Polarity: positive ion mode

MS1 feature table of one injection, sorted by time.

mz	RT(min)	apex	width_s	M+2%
103.958	15.03	1.5e1	7	-
624.642	15.03	1.5e1	7	-
137.966	15.03	1.7e1	4	-
100.956	15.03	1.5e1	5	-
646.637	15.03	1.5e1	4	-
672.631	15.03	1.0e1	4	-
295.891	15.03	8.0e0	3	-
541.194	15.04	2.3e1	2	-
512.522	15.04	1.8e1	6	-
111.788	15.04	6.1e0	3	-
125.969	15.05	1.1e1	9	-
707.493	15.05	9.1e0	5	-
110.018	15.06	2.8e1	15	-
564.539	15.06	1.3e1	3	-
285.921	15.06	9.1e0	5	-
661.644	15.06	9.1e0	5	-
101.509	15.07	3.5e1	9	-
241.885	15.07	2.8e1	14	-
506.477	15.07	1.7e1	3	-
665.688	15.07	8.1e0	5	-
501.376	15.07	6.1e0	4	-
480.406	15.07	5.1e0	4	-
578.564	15.08	2.0e1	4	-
102.132	15.08	1.9e1	7	-
580.592	15.08	1.8e1	4	-
639.133	15.08	1.1e1	4	-
102.089	15.08	6.1e0	4	-
114.015	15.09	3.4e1	18	-
117.958	15.09	2.2e1	7	-
167.988	15.09	1.7e1	7	-
313.913	15.09	1.5e1	8	-
558.494	15.09	1.3e1	4	-
224.991	15.09	1.1e1	4	-
302.898	15.09	1.0e1	5	-
669.594	15.09	8.1e0	5	-
610.632	15.09	1.4e1	6	-
694.703	15.09	5.1e0	4	-
524.501	15.10	2.8e1	4	-
534.512	15.10	1.8e1	8	-
185.987	15.10	1.7e1	5	-
630.597	15.10	1.2e1	4	-
105.961	15.10	7.1e0	4	-
561.508	15.11	8.1e0	4	-
580.213	15.11	7.1e0	5	-
507.264	15.12	3.7e1	7	-
158.971	15.12	2.8e1	7	-
560.520	15.12	1.9e1	8	-
607.610	15.12	1.4e1	5	-
402.844	15.12	9.1e0	5	-
111.958	15.12	6.5e0	6	-
138.980	15.13	3.4e1	4	-
110.016	15.13	3.0e1	3	-
541.197	15.13	2.0e1	4	-
570.459	15.13	1.1e1	9	-
509.501	15.13	9.1e0	5	-
670.636	15.13	8.5e0	6	-
563.534	15.14	1.2e1	3	-
282.915	15.14	9.1e0	6	-
112.451	15.14	8.1e0	3	-
522.495	15.14	2.6e1	5	-
620.609	15.14	2.1e1	3	-
496.497	15.14	1.5e1	5	-
690.627	15.14	1.4e1	4	-
715.182	15.14	1.3e1	5	-
581.589	15.14	1.1e1	5	-
247.873	15.14	1.0e1	5	-
112.710	15.14	7.4e0	7	-
174.978	15.14	4.1e0	3	-
494.814	15.15	2.6e1	14	-
594.586	15.15	2.3e1	6	-
648.637	15.15	2.1e1	5	-
532.482	15.15	1.9e1	5	-
658.636	15.15	1.4e1	3	-
125.971	15.15	1.3e1	4	-
505.262	15.15	1.1e1	8	-
102.093	15.15	6.8e0	8	-
282.264	15.15	5.1e0	5	-
586.525	15.16	1.4e1	11	-
686.667	15.16	1.0e1	8	-
207.012	15.16	7.1e0	4	-
604.584	15.17	2.2e1	6	-
137.964	15.17	1.5e1	3	-
224.987	15.17	1.3e1	4	-
662.655	15.17	1.3e1	7	-
215.891	15.17	1.3e1	3	-
492.451	15.17	1.1e1	9	-
533.495	15.17	7.1e0	4	-
453.785	15.18	3.3e1	5	-
138.976	15.18	3.3e1	3	-
313.903	15.18	2.5e1	4	-
285.902	15.18	1.0e1	7	-
603.563	15.19	1.4e1	6	-
452.413	15.19	1.0e1	6	-
163.993	15.19	7.1e0	4	-
146.980	15.20	2.7e1	14	-
103.957	15.20	1.7e1	6	-
637.632	15.20	1.7e1	3	-
644.591	15.20	1.4e1	3	-
413.268	15.20	1.2e1	3	-
635.633	15.20	1.1e1	3	-
594.590	15.20	2.4e1	4	-
102.131	15.20	1.6e1	4	-
156.994	15.21	2.3e1	13	-
185.992	15.21	1.8e1	4	-
636.649	15.21	1.3e1	4	-
467.283	15.21	1.2e1	5	-
112.818	15.21	9.6e0	4	-
640.623	15.21	8.1e0	4	-
456.455	15.21	8.1e0	3	-
131.527	15.21	5.1e0	4	-
507.261	15.22	3.3e1	2	-
113.963	15.22	2.4e1	10	-
256.914	15.22	2.2e1	10	-
587.524	15.22	1.4e1	7	-
547.492	15.22	1.0e1	6	-
101.505	15.23	3.8e1	5	-
138.980	15.23	3.0e1	6	-
610.600	15.23	2.6e1	3	-
504.451	15.23	1.3e1	8	-
542.581	15.23	1.2e1	5	-
228.193	15.23	7.7e0	6	-
536.522	15.24	2.6e1	6	-
620.615	15.24	2.5e1	14	-
551.522	15.24	2.0e1	4	-
498.480	15.24	1.3e1	5	-
648.650	15.25	1.9e1	8	-
258.915	15.25	1.2e1	4	-
550.534	15.25	3.9e1	5	-
101.009	15.25	3.9e1	40	-
524.510	15.25	2.6e1	4	-
286.903	15.25	2.4e1	6	-
614.555	15.25	1.4e1	5	-
549.508	15.25	1.4e1	6	-
125.969	15.25	1.0e1	5	-
465.237	15.25	7.1e0	6	-
111.352	15.25	4.5e0	5	-
496.480	15.26	2.2e1	2	-
540.546	15.26	2.0e1	3	-
182.193	15.26	1.5e1	5	-
537.525	15.26	1.4e1	4	-
187.988	15.26	8.1e0	3	-
257.916	15.26	6.1e0	6	-
507.272	15.27	3.4e1	9	-
636.636	15.27	2.8e1	7	-
167.985	15.27	1.3e1	5	-
136.023	15.27	1.1e1	6	-
621.612	15.27	1.1e1	4	-
507.471	15.27	7.1e0	3	-
165.995	15.28	3.8e1	6	-
578.567	15.28	2.7e1	8	-
561.521	15.28	1.1e1	9	-
605.579	15.28	1.1e1	4	-
111.650	15.28	1.0e1	5	-
338.338	15.29	2.5e1	6	-
185.981	15.29	1.3e1	7	-
663.655	15.29	1.2e1	6	-
154.962	15.29	1.2e1	4	-
600.560	15.29	1.0e1	6	-
246.880	15.29	1.0e1	10	-
100.959	15.30	2.6e1	8	-
117.960	15.30	1.7e1	8	-
103.958	15.30	1.5e1	5	-
112.971	15.30	1.1e1	3	-
593.275	15.31	4.1e1	6	-
538.527	15.31	3.3e1	11	-
556.181	15.31	2.1e1	5	-
102.086	15.31	1.4e1	4	-
535.513	15.31	1.4e1	7	-
615.577	15.31	1.2e1	6	-
583.213	15.31	4.1e1	4	-
519.132	15.31	3.9e1	4	-
569.181	15.31	3.5e1	4	-
138.975	15.31	3.1e1	3	-
570.200	15.31	2.8e1	5	-
584.215	15.31	2.6e1	5	-
558.504	15.32	1.9e1	5	-
607.588	15.32	1.3e1	4	-
684.651	15.32	1.1e1	7	-
584.515	15.32	9.1e0	4	-
111.330	15.32	9.1e0	4	-
111.277	15.32	6.1e0	4	-
596.609	15.33	2.5e1	7	-
664.680	15.33	1.8e1	3	-
207.022	15.33	9.1e0	7	-
158.973	15.34	2.5e1	5	-
156.989	15.34	2.2e1	10	-
466.431	15.34	1.2e1	6	-
187.980	15.34	7.1e0	4	-
560.521	15.35	2.2e1	4	-
101.966	15.35	1.5e1	3	-
313.274	15.36	3.2e1	5	-
102.127	15.36	2.0e1	9	-
589.567	15.36	1.2e1	5	-
146.983	15.36	2.5e1	4	-
117.963	15.36	2.3e1	10	-
534.504	15.36	2.2e1	7	-
523.500	15.36	1.8e1	4	-
451.774	15.36	1.0e1	5	-
354.918	15.36	6.7e0	3	-
507.260	15.37	2.9e1	9	-
606.591	15.37	2.9e1	8	-
646.610	15.37	1.7e1	4	-
539.550	15.37	1.5e1	6	-
676.675	15.37	1.5e1	4	-
583.596	15.37	1.0e1	6	-
449.255	15.37	8.1e0	5	-
505.255	15.37	7.1e0	6	-
522.500	15.38	3.1e1	19	-
618.592	15.38	2.8e1	4	-
138.980	15.38	2.7e1	4	-
715.195	15.38	2.3e1	6	-
513.524	15.38	1.0e1	3	-
453.782	15.39	2.9e1	4	-
124.086	15.39	6.1e0	4	-
576.547	15.40	4.1e1	2	-
537.520	15.40	2.1e1	4	-
170.095	15.40	8.1e0	4	-
646.630	15.41	1.7e1	5	-
518.460	15.41	1.2e1	3	-
573.519	15.41	1.1e1	7	-
314.280	15.41	8.1e0	3	-
562.525	15.42	2.9e1	4	-
510.501	15.42	2.9e1	5	-
241.888	15.42	2.2e1	11	-
630.584	15.42	2.0e1	4	-
664.691	15.42	1.3e1	4	-
716.172	15.42	9.1e0	6	-
568.583	15.42	2.9e1	12	-
512.528	15.42	2.6e1	3	-
603.550	15.42	1.5e1	6	-
167.985	15.42	1.4e1	3	-
607.602	15.42	1.3e1	3	-
675.657	15.42	1.1e1	2	-
356.820	15.42	9.1e0	7	-
672.646	15.43	1.5e1	6	-
598.633	15.43	1.0e1	5	-
136.023	15.43	9.1e0	5	-
648.634	15.44	2.5e1	5	-
548.516	15.45	3.3e1	12	-
610.616	15.45	2.6e1	7	-
138.976	15.45	2.5e1	5	-
632.609	15.45	2.3e1	8	-
574.530	15.45	2.3e1	5	-
511.513	15.45	1.2e1	3	-
112.697	15.45	5.1e0	6	-
624.640	15.46	2.1e1	3	-
240.892	15.46	1.0e1	3	-
498.494	15.47	2.0e1	4	-
561.534	15.47	1.7e1	3	-
524.518	15.47	3.3e1	3	-
927.246	15.47	1.8e1	6	-
568.575	15.48	3.3e1	4	-
534.501	15.48	2.4e1	5	-
630.596	15.48	2.0e1	3	-
470.460	15.48	1.4e1	6	-
103.957	15.48	1.3e1	5	-
637.642	15.48	1.3e1	5	-
702.546	15.48	1.0e1	4	-
391.278	15.48	9.1e0	6	-
587.514	15.49	1.3e1	3	-
541.547	15.49	1.2e1	5	-
109.521	15.49	8.1e0	3	-
538.539	15.50	3.7e1	4	-
115.964	15.50	3.6e1	4	-
618.596	15.50	2.6e1	4	-
596.608	15.50	2.3e1	3	-
648.645	15.50	2.2e1	3	-
589.551	15.50	2.0e1	5	-
603.570	15.50	1.8e1	4	-
224.989	15.50	1.5e1	4	-
550.525	15.51	3.6e1	5	-
620.602	15.51	3.1e1	5	-
928.251	15.51	1.4e1	4	-
507.474	15.51	1.2e1	3	-
649.638	15.51	1.1e1	4	-
142.988	15.52	3.4e1	7	-
590.565	15.52	3.3e1	9	-
507.268	15.52	2.6e1	9	-
622.625	15.53	3.1e1	3	-
532.480	15.53	2.1e1	6	-
413.266	15.53	1.5e1	7	-
572.515	15.53	1.2e1	3	-
100.412	15.53	6.1e0	2	-
592.581	15.53	3.4e1	6	-
662.656	15.53	2.8e1	3	-
514.524	15.53	1.2e1	4	-
601.549	15.53	1.1e1	5	-
422.384	15.53	6.6e0	5	-
578.555	15.54	3.4e1	5	-
534.490	15.54	2.4e1	3	-
581.573	15.54	2.3e1	5	-
549.523	15.54	2.2e1	3	-
154.974	15.54	1.5e1	4	-
686.633	15.54	1.5e1	2	-
102.511	15.54	7.2e0	9	-
791.210	15.54	5.1e0	5	-
565.558	15.55	2.7e1	7	-
588.560	15.55	2.7e1	5	-
508.476	15.55	2.5e1	6	-
101.011	15.55	2.4e1	5	-
158.972	15.55	1.6e1	9	-
557.483	15.55	7.9e0	4	-
145.955	15.56	4.1e1	7	-
574.529	15.56	2.5e1	7	-
591.551	15.56	2.0e1	5	-
117.962	15.56	1.6e1	14	-
246.875	15.56	8.1e0	4	-
616.576	15.57	2.8e1	16	-
313.903	15.57	1.5e1	4	-
637.656	15.57	1.5e1	4	-
523.515	15.57	1.4e1	4	-
288.910	15.57	8.1e0	3	-
102.008	15.57	8.1e0	7	-
301.133	15.57	7.0e0	4	-
524.514	15.58	3.4e1	11	-
594.596	15.58	3.3e1	14	-
548.516	15.58	3.2e1	4	-
576.536	15.58	3.1e1	8	-
596.600	15.58	2.5e1	3	-
546.507	15.58	2.0e1	5	-
536.519	15.58	3.7e1	14	-
604.579	15.58	3.3e1	14	-
522.492	15.58	2.8e1	5	-
165.992	15.58	2.7e1	18	-
650.649	15.58	2.4e1	4	-
183.966	15.58	1.8e1	7	-
672.642	15.58	1.8e1	6	-
530.466	15.58	1.1e1	9	-
138.980	15.59	2.3e1	9	-
508.483	15.59	1.8e1	4	-
561.504	15.59	1.5e1	4	-
285.904	15.59	1.2e1	7	-
429.398	15.59	1.0e1	4	-
149.932	15.59	8.1e0	4	-
110.979	15.59	4.8e0	5	-
453.781	15.60	3.0e1	3	-
632.612	15.60	2.6e1	6	-
520.490	15.60	2.2e1	5	-
407.331	15.60	2.1e1	3	-
582.588	15.62	3.1e1	13	-
512.511	15.62	2.2e1	4	-
560.522	15.62	1.8e1	3	-
484.489	15.62	1.8e1	3	-
256.905	15.62	1.3e1	3	-
536.504	15.63	3.0e1	5	-
649.641	15.63	1.9e1	5	-
114.013	15.63	1.5e1	9	-
584.584	15.63	1.1e1	5	-
603.560	15.64	1.8e1	5	-
623.634	15.64	1.5e1	4	-
680.683	15.64	1.5e1	4	-
340.350	15.64	1.3e1	3	-
480.454	15.64	1.3e1	4	-
215.121	15.64	1.2e1	7	-
580.588	15.64	3.9e1	3	-
588.538	15.64	3.6e1	7	-
551.532	15.64	2.0e1	11	-
549.510	15.64	1.9e1	8	-
101.963	15.64	1.4e1	4	-
795.541	15.64	7.1e0	10	-
341.267	15.64	4.1e0	4	-
608.609	15.65	3.3e1	9	-
573.520	15.65	1.4e1	4	-
508.491	15.66	2.7e1	4	-
638.647	15.66	2.7e1	3	-
646.626	15.66	2.4e1	14	-
593.588	15.66	2.3e1	5	-
124.963	15.66	7.1e0	4	-
606.593	15.67	3.7e1	14	-
562.535	15.67	3.1e1	3	-
548.506	15.67	2.8e1	5	-
407.327	15.67	2.5e1	7	-
497.486	15.67	1.2e1	4	-
178.986	15.67	6.1e0	2	-
567.555	15.68	2.4e1	4	-
688.665	15.68	1.9e1	5	-
637.620	15.68	1.4e1	4	-
605.583	15.69	1.9e1	5	-
100.959	15.69	1.3e1	13	-
720.721	15.69	7.1e0	6	-
648.639	15.69	2.9e1	5	-
102.130	15.69	2.2e1	4	-
664.657	15.69	2.2e1	3	-
149.933	15.69	1.4e1	5	-
718.690	15.69	1.0e1	6	-
145.959	15.70	3.2e1	8	-
101.504	15.70	2.8e1	4	-
602.562	15.70	2.6e1	11	-
563.536	15.70	1.6e1	4	-
514.511	15.70	1.5e1	4	-
601.535	15.70	1.5e1	12	-
429.405	15.70	1.1e1	4	-
726.652	15.70	9.1e0	4	-
102.010	15.70	5.9e0	5	-
841.518	15.71	3.2e1	3	-
560.520	15.71	2.5e1	8	-
103.957	15.71	2.1e1	6	-
113.963	15.71	1.7e1	8	-
575.539	15.71	1.4e1	5	-
443.337	15.71	1.1e1	4	-
